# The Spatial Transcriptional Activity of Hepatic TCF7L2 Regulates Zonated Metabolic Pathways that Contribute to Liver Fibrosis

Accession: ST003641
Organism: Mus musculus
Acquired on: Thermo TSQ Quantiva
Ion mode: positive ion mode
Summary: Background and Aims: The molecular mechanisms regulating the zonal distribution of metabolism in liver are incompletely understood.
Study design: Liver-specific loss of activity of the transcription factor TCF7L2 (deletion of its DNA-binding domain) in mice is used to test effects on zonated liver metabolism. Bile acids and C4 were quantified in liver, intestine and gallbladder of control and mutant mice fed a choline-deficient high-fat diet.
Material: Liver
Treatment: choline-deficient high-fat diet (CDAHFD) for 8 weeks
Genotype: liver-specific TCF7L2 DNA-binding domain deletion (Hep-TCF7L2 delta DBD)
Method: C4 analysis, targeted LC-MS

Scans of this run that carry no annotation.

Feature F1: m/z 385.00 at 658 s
pk 385.000 100

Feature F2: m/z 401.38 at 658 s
pk 383.330 2; pk 401.380 100

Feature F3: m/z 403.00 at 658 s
pk 385.000 1; pk 403.000 100

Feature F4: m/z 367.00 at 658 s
pk 367.000 100

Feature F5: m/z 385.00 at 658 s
pk 385.000 100

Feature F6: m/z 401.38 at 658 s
pk 177.190 1; pk 383.330 1; pk 401.380 100

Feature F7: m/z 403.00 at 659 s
pk 385.000 1; pk 403.000 100

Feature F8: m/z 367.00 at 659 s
pk 367.000 100

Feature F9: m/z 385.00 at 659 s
pk 385.000 100

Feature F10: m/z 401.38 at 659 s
pk 177.190 1; pk 383.330 1; pk 401.380 100

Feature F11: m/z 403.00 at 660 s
pk 385.000 1; pk 403.000 100

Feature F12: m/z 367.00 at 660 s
pk 367.000 100
